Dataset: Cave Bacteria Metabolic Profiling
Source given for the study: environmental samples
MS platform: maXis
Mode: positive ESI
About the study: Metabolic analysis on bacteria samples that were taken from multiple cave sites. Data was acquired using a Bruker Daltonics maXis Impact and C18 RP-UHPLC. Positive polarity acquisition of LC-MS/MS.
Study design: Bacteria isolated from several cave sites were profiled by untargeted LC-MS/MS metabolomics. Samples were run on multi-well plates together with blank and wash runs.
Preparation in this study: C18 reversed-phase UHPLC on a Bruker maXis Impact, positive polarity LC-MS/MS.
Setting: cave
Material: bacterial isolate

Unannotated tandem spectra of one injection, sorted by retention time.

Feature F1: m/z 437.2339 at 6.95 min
Masse 84.962, Int. 11 | Masse 105.066, Int. 11 | Masse 131.091, Int. 8 | Masse 136.933, Int. 8 | Masse 145.107, Int. 11 | Masse 147.126, Int. 10 | Masse 152.991, Int. 8 | Masse 179.155, Int. 9 | Masse 197.111, Int. 10 | Masse 220.022, Int. 9 | Masse 223.072, Int. 9 | Masse 247.040, Int. 8 | Masse 249.100, Int. 8 | Masse 343.163, Int. 8 | Masse 351.152, Int. 11 | Masse 364.010, Int. 8 | Masse 420.377, Int. 9 | Masse 437.236, Int. 100

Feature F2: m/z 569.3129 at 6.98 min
Masse 167.998, Int. 11 | Masse 172.101, Int. 16 | Masse 173.089, Int. 10 | Masse 215.014, Int. 11 | Masse 217.074, Int. 9 | Masse 227.980, Int. 11 | Masse 239.122, Int. 9 | Masse 262.055, Int. 11 | Masse 289.227, Int. 9 | Masse 314.055, Int. 9 | Masse 321.047, Int. 11 | Masse 323.155, Int. 10 | Masse 365.137, Int. 13 | Masse 461.928, Int. 10 | Masse 516.387, Int. 13 | Masse 523.235, Int. 10 | Masse 567.388, Int. 11 | Masse 569.313, Int. 100

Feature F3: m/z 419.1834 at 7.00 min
Masse 87.047, Int. 17 | Masse 158.088, Int. 18 | Masse 168.071, Int. 17 | Masse 172.093, Int. 17 | Masse 177.050, Int. 17 | Masse 186.915, Int. 19 | Masse 188.923, Int. 17 | Masse 199.162, Int. 18 | Masse 212.999, Int. 17 | Masse 227.113, Int. 17 | Masse 240.017, Int. 17 | Masse 264.878, Int. 20 | Masse 285.110, Int. 17 | Masse 303.195, Int. 17 | Masse 329.176, Int. 18 | Masse 360.137, Int. 16 | Masse 367.070, Int. 18 | Masse 419.184, Int. 100

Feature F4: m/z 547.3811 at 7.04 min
Masse 97.029, Int. 11 | Masse 172.102, Int. 15 | Masse 175.048, Int. 9 | Masse 177.050, Int. 10 | Masse 208.085, Int. 9 | Masse 213.078, Int. 11 | Masse 252.131, Int. 12 | Masse 254.909, Int. 10 | Masse 279.005, Int. 10 | Masse 285.108, Int. 10 | Masse 291.224, Int. 9 | Masse 311.173, Int. 9 | Masse 345.201, Int. 12 | Masse 345.247, Int. 10 | Masse 353.174, Int. 10 | Masse 374.157, Int. 9 | Masse 381.191, Int. 11 | Masse 547.382, Int. 100

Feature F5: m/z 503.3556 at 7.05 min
Masse 180.075, Int. 6 | Masse 183.030, Int. 6 | Masse 193.090, Int. 6 | Masse 226.096, Int. 7 | Masse 228.205, Int. 7 | Masse 253.107, Int. 7 | Masse 261.290, Int. 6 | Masse 279.288, Int. 6 | Masse 305.216, Int. 6 | Masse 307.140, Int. 5 | Masse 309.282, Int. 6 | Masse 324.189, Int. 6 | Masse 327.026, Int. 7 | Masse 350.913, Int. 6 | Masse 429.004, Int. 5 | Masse 437.232, Int. 6 | Masse 441.122, Int. 6 | Masse 503.353, Int. 100

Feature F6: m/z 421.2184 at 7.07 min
Masse 137.106, Int. 10 | Masse 155.034, Int. 9 | Masse 158.977, Int. 9 | Masse 183.078, Int. 9 | Masse 202.113, Int. 9 | Masse 237.912, Int. 9 | Masse 256.820, Int. 9 | Masse 267.117, Int. 10 | Masse 268.064, Int. 9 | Masse 297.181, Int. 9 | Masse 310.055, Int. 9 | Masse 357.155, Int. 9 | Masse 363.206, Int. 18 | Masse 363.241, Int. 9 | Masse 392.824, Int. 10 | Masse 419.245, Int. 9 | Masse 419.312, Int. 10 | Masse 421.216, Int. 100

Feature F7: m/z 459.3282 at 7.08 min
Masse 96.999, Int. 7 | Masse 109.089, Int. 7 | Masse 110.072, Int. 8 | Masse 136.929, Int. 7 | Masse 157.838, Int. 7 | Masse 172.095, Int. 7 | Masse 175.137, Int. 7 | Masse 197.007, Int. 6 | Masse 217.057, Int. 8 | Masse 244.998, Int. 7 | Masse 254.094, Int. 11 | Masse 324.880, Int. 8 | Masse 331.225, Int. 7 | Masse 347.150, Int. 9 | Masse 375.993, Int. 6 | Masse 406.207, Int. 7 | Masse 457.083, Int. 8 | Masse 459.328, Int. 100

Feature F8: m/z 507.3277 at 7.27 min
Masse 138.943, Int. 5 | Masse 140.070, Int. 4 | Masse 142.058, Int. 6 | Masse 156.065, Int. 4 | Masse 171.068, Int. 8 | Masse 175.037, Int. 4 | Masse 188.087, Int. 4 | Masse 192.152, Int. 4 | Masse 215.087, Int. 7 | Masse 216.050, Int. 5 | Masse 262.182, Int. 4 | Masse 287.162, Int. 5 | Masse 301.137, Int. 11 | Masse 336.031, Int. 4 | Masse 395.239, Int. 5 | Masse 454.550, Int. 4 | Masse 460.161, Int. 4 | Masse 507.328, Int. 100

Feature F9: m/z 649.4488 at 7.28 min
Masse 97.990, Int. 9 | Masse 127.866, Int. 9 | Masse 133.102, Int. 9 | Masse 172.099, Int. 10 | Masse 176.992, Int. 15 | Masse 195.007, Int. 11 | Masse 256.953, Int. 13 | Masse 269.044, Int. 12 | Masse 294.095, Int. 9 | Masse 295.194, Int. 9 | Masse 299.254, Int. 29 | Masse 300.267, Int. 17 | Masse 330.997, Int. 9 | Masse 349.003, Int. 32 | Masse 401.209, Int. 11 | Masse 419.186, Int. 9 | Masse 647.262, Int. 21 | Masse 649.447, Int. 100

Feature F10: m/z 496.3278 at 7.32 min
Masse 151.038, Int. 13 | Masse 155.126, Int. 13 | Masse 172.097, Int. 13 | Masse 176.091, Int. 11 | Masse 197.132, Int. 10 | Masse 203.110, Int. 13 | Masse 234.007, Int. 10 | Masse 254.107, Int. 11 | Masse 260.131, Int. 10 | Masse 283.201, Int. 11 | Masse 301.137, Int. 15 | Masse 313.197, Int. 10 | Masse 331.207, Int. 16 | Masse 389.250, Int. 16 | Masse 421.818, Int. 10 | Masse 454.131, Int. 10 | Masse 479.248, Int. 13 | Masse 496.331, Int. 100

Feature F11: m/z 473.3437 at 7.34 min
Masse 172.136, Int. 3 | Masse 174.077, Int. 3 | Masse 181.950, Int. 3 | Masse 195.119, Int. 3 | Masse 198.069, Int. 3 | Masse 239.094, Int. 3 | Masse 240.084, Int. 5 | Masse 281.267, Int. 3 | Masse 285.285, Int. 3 | Masse 299.193, Int. 3 | Masse 305.171, Int. 3 | Masse 305.285, Int. 4 | Masse 312.957, Int. 3 | Masse 333.362, Int. 3 | Masse 374.226, Int. 3 | Masse 416.274, Int. 3 | Masse 463.451, Int. 3 | Masse 473.345, Int. 100

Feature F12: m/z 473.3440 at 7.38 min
Masse 89.063, Int. 15 | Masse 108.080, Int. 13 | Masse 123.138, Int. 12 | Masse 158.078, Int. 11 | Masse 173.133, Int. 24 | Masse 186.119, Int. 11 | Masse 236.161, Int. 20 | Masse 237.973, Int. 13 | Masse 241.071, Int. 11 | Masse 255.211, Int. 21 | Masse 276.143, Int. 12 | Masse 303.143, Int. 11 | Masse 304.119, Int. 13 | Masse 321.168, Int. 13 | Masse 325.270, Int. 11 | Masse 336.891, Int. 12 | Masse 462.419, Int. 12 | Masse 473.343, Int. 100

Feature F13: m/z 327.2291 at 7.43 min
Masse 95.084, Int. 24 | Masse 97.099, Int. 13 | Masse 107.056, Int. 13 | Masse 111.118, Int. 15 | Masse 112.120, Int. 13 | Masse 114.954, Int. 18 | Masse 121.106, Int. 14 | Masse 132.083, Int. 12 | Masse 139.117, Int. 15 | Masse 145.055, Int. 13 | Masse 150.862, Int. 12 | Masse 159.114, Int. 13 | Masse 187.107, Int. 13 | Masse 191.891, Int. 14 | Masse 199.121, Int. 19 | Masse 260.211, Int. 12 | Masse 325.216, Int. 31 | Masse 327.227, Int. 100

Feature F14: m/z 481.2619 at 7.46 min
Masse 87.043, Int. 7 | Masse 109.101, Int. 9 | Masse 121.065, Int. 7 | Masse 167.077, Int. 7 | Masse 172.089, Int. 8 | Masse 181.021, Int. 7 | Masse 195.067, Int. 7 | Masse 249.175, Int. 8 | Masse 294.218, Int. 8 | Masse 301.139, Int. 9 | Masse 321.193, Int. 7 | Masse 323.230, Int. 7 | Masse 343.221, Int. 10 | Masse 343.270, Int. 7 | Masse 349.184, Int. 7 | Masse 368.121, Int. 7 | Masse 421.274, Int. 9 | Masse 481.261, Int. 100

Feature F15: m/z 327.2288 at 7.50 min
Masse 90.100, Int. 12 | Masse 107.047, Int. 12 | Masse 109.100, Int. 11 | Masse 121.100, Int. 11 | Masse 149.134, Int. 12 | Masse 157.100, Int. 13 | Masse 175.151, Int. 11 | Masse 186.087, Int. 11 | Masse 187.116, Int. 10 | Masse 197.125, Int. 11 | Masse 203.996, Int. 16 | Masse 225.170, Int. 11 | Masse 239.002, Int. 10 | Masse 249.166, Int. 11 | Masse 257.987, Int. 10 | Masse 266.154, Int. 11 | Masse 325.216, Int. 14 | Masse 327.229, Int. 100

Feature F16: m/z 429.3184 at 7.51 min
Masse 90.978, Int. 7 | Masse 114.091, Int. 6 | Masse 135.116, Int. 7 | Masse 136.063, Int. 6 | Masse 144.959, Int. 6 | Masse 149.044, Int. 5 | Masse 158.964, Int. 5 | Masse 198.993, Int. 5 | Masse 199.058, Int. 6 | Masse 204.920, Int. 6 | Masse 234.110, Int. 6 | Masse 247.049, Int. 7 | Masse 296.189, Int. 6 | Masse 307.181, Int. 7 | Masse 324.339, Int. 5 | Masse 350.258, Int. 6 | Masse 427.338, Int. 6 | Masse 429.317, Int. 100

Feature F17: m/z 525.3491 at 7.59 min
Masse 81.070, Int. 5 | Masse 130.083, Int. 3 | Masse 155.091, Int. 3 | Masse 172.096, Int. 4 | Masse 191.957, Int. 3 | Masse 206.942, Int. 3 | Masse 212.999, Int. 3 | Masse 254.099, Int. 5 | Masse 293.928, Int. 3 | Masse 301.136, Int. 3 | Masse 313.199, Int. 3 | Masse 371.233, Int. 6 | Masse 389.254, Int. 5 | Masse 389.322, Int. 3 | Masse 447.292, Int. 3 | Masse 455.670, Int. 3 | Masse 505.337, Int. 3 | Masse 525.351, Int. 100

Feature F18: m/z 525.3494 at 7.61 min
Masse 87.044, Int. 4 | Masse 131.089, Int. 3 | Masse 149.029, Int. 4 | Masse 172.096, Int. 4 | Masse 221.129, Int. 4 | Masse 240.082, Int. 6 | Masse 249.118, Int. 6 | Masse 252.153, Int. 4 | Masse 254.104, Int. 4 | Masse 254.142, Int. 4 | Masse 258.895, Int. 3 | Masse 288.927, Int. 4 | Masse 327.226, Int. 4 | Masse 349.217, Int. 4 | Masse 371.243, Int. 5 | Masse 448.346, Int. 4 | Masse 523.274, Int. 5 | Masse 525.350, Int. 100

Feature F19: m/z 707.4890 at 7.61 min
Masse 119.089, Int. 5 | Masse 150.099, Int. 6 | Masse 205.045, Int. 6 | Masse 213.171, Int. 6 | Masse 263.160, Int. 5 | Masse 285.178, Int. 7 | Masse 325.217, Int. 5 | Masse 343.229, Int. 5 | Masse 349.180, Int. 5 | Masse 434.133, Int. 5 | Masse 435.161, Int. 6 | Masse 454.254, Int. 7 | Masse 462.281, Int. 6 | Masse 477.055, Int. 5 | Masse 489.007, Int. 6 | Masse 498.721, Int. 6 | Masse 615.060, Int. 6 | Masse 707.489, Int. 100

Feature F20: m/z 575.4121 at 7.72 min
Masse 121.124, Int. 5 | Masse 164.929, Int. 4 | Masse 184.887, Int. 6 | Masse 192.067, Int. 4 | Masse 208.136, Int. 4 | Masse 212.087, Int. 4 | Masse 215.113, Int. 5 | Masse 234.080, Int. 4 | Masse 240.093, Int. 5 | Masse 305.213, Int. 4 | Masse 321.172, Int. 4 | Masse 347.228, Int. 4 | Masse 347.259, Int. 9 | Masse 404.194, Int. 4 | Masse 404.234, Int. 4 | Masse 464.208, Int. 4 | Masse 516.360, Int. 4 | Masse 575.413, Int. 100

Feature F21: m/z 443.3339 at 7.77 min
Masse 107.050, Int. 2 | Masse 158.076, Int. 2 | Masse 159.083, Int. 2 | Masse 164.998, Int. 2 | Masse 184.886, Int. 2 | Masse 185.006, Int. 2 | Masse 191.107, Int. 11 | Masse 202.098, Int. 2 | Masse 226.068, Int. 2 | Masse 253.075, Int. 3 | Masse 261.130, Int. 3 | Masse 268.117, Int. 2 | Masse 285.064, Int. 2 | Masse 345.155, Int. 2 | Masse 369.038, Int. 2 | Masse 399.225, Int. 2 | Masse 438.127, Int. 2 | Masse 443.335, Int. 100

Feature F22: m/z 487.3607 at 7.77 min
Masse 148.981, Int. 3 | Masse 162.906, Int. 3 | Masse 169.124, Int. 3 | Masse 172.098, Int. 7 | Masse 184.898, Int. 3 | Masse 213.050, Int. 4 | Masse 219.133, Int. 3 | Masse 243.079, Int. 3 | Masse 311.291, Int. 12 | Masse 331.220, Int. 3 | Masse 344.667, Int. 3 | Masse 356.266, Int. 3 | Masse 369.739, Int. 3 | Masse 375.177, Int. 3 | Masse 409.671, Int. 3 | Masse 426.731, Int. 3 | Masse 473.285, Int. 3 | Masse 487.362, Int. 100

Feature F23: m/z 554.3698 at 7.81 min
Masse 115.076, Int. 3 | Masse 172.101, Int. 4 | Masse 201.085, Int. 3 | Masse 234.146, Int. 3 | Masse 251.166, Int. 3 | Masse 254.099, Int. 4 | Masse 262.144, Int. 3 | Masse 287.183, Int. 3 | Masse 331.221, Int. 5 | Masse 389.253, Int. 6 | Masse 407.016, Int. 3 | Masse 429.283, Int. 4 | Masse 445.883, Int. 3 | Masse 447.295, Int. 5 | Masse 448.149, Int. 3 | Masse 505.330, Int. 4 | Masse 552.353, Int. 4 | Masse 554.371, Int. 100

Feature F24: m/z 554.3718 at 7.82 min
Masse 87.043, Int. 5 | Masse 154.989, Int. 3 | Masse 172.099, Int. 5 | Masse 188.156, Int. 3 | Masse 224.056, Int. 3 | Masse 262.925, Int. 3 | Masse 278.189, Int. 3 | Masse 279.198, Int. 3 | Masse 301.139, Int. 4 | Masse 308.151, Int. 6 | Masse 319.113, Int. 4 | Masse 331.210, Int. 4 | Masse 343.233, Int. 4 | Masse 371.922, Int. 3 | Masse 389.253, Int. 5 | Masse 452.751, Int. 3 | Masse 552.572, Int. 3 | Masse 554.371, Int. 100

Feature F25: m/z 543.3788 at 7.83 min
Masse 115.103, Int. 20 | Masse 117.092, Int. 26 | Masse 233.176, Int. 32 | Masse 255.162, Int. 21 | Masse 301.140, Int. 23 | Masse 313.198, Int. 50 | Masse 331.209, Int. 64 | Masse 371.236, Int. 21 | Masse 388.238, Int. 20 | Masse 389.252, Int. 100 | Masse 390.260, Int. 43 | Masse 445.274, Int. 21 | Masse 447.296, Int. 73 | Masse 447.342, Int. 21 | Masse 448.292, Int. 39 | Masse 505.331, Int. 57 | Masse 506.335, Int. 42 | Masse 507.348, Int. 20

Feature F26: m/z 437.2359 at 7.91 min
Masse 137.131, Int. 10 | Masse 151.148, Int. 8 | Masse 172.102, Int. 11 | Masse 173.089, Int. 9 | Masse 184.061, Int. 8 | Masse 207.083, Int. 8 | Masse 213.107, Int. 14 | Masse 220.913, Int. 9 | Masse 238.084, Int. 10 | Masse 265.957, Int. 8 | Masse 281.151, Int. 10 | Masse 355.276, Int. 10 | Masse 376.873, Int. 9 | Masse 380.904, Int. 10 | Masse 384.186, Int. 8 | Masse 415.210, Int. 10 | Masse 435.323, Int. 8 | Masse 437.236, Int. 100

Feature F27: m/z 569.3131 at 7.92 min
Masse 123.117, Int. 10 | Masse 172.094, Int. 17 | Masse 173.094, Int. 11 | Masse 181.096, Int. 10 | Masse 184.890, Int. 18 | Masse 188.069, Int. 11 | Masse 199.094, Int. 11 | Masse 218.116, Int. 11 | Masse 284.816, Int. 10 | Masse 298.166, Int. 11 | Masse 300.367, Int. 11 | Masse 312.026, Int. 11 | Masse 368.357, Int. 31 | Masse 369.357, Int. 17 | Masse 394.368, Int. 11 | Masse 409.269, Int. 11 | Masse 486.926, Int. 13 | Masse 569.315, Int. 100

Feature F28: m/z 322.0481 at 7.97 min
Masse 95.084, Int. 12 | Masse 109.101, Int. 13 | Masse 112.998, Int. 12 | Masse 136.109, Int. 15 | Masse 151.114, Int. 12 | Masse 184.900, Int. 12 | Masse 215.039, Int. 25 | Masse 227.987, Int. 37 | Masse 230.001, Int. 33 | Masse 245.997, Int. 45 | Masse 248.007, Int. 19 | Masse 260.013, Int. 41 | Masse 271.909, Int. 13 | Masse 278.022, Int. 59 | Masse 279.024, Int. 15 | Masse 290.021, Int. 37 | Masse 308.033, Int. 100 | Masse 322.048, Int. 46

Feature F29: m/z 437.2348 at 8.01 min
Masse 91.052, Int. 11 | Masse 111.114, Int. 6 | Masse 123.041, Int. 5 | Masse 136.073, Int. 11 | Masse 137.076, Int. 6 | Masse 164.920, Int. 7 | Masse 169.103, Int. 5 | Masse 184.886, Int. 8 | Masse 223.236, Int. 6 | Masse 243.082, Int. 5 | Masse 251.153, Int. 6 | Masse 264.138, Int. 6 | Masse 267.028, Int. 6 | Masse 305.050, Int. 5 | Masse 306.134, Int. 6 | Masse 431.945, Int. 5 | Masse 435.270, Int. 6 | Masse 437.237, Int. 100

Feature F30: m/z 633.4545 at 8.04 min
Masse 86.096, Int. 3 | Masse 155.014, Int. 4 | Masse 172.100, Int. 3 | Masse 183.108, Int. 3 | Masse 197.131, Int. 4 | Masse 240.088, Int. 3 | Masse 273.183, Int. 3 | Masse 281.141, Int. 3 | Masse 335.209, Int. 3 | Masse 344.210, Int. 3 | Masse 349.006, Int. 3 | Masse 362.938, Int. 3 | Masse 365.150, Int. 4 | Masse 391.194, Int. 3 | Masse 497.330, Int. 4 | Masse 498.114, Int. 3 | Masse 631.207, Int. 4 | Masse 633.456, Int. 100
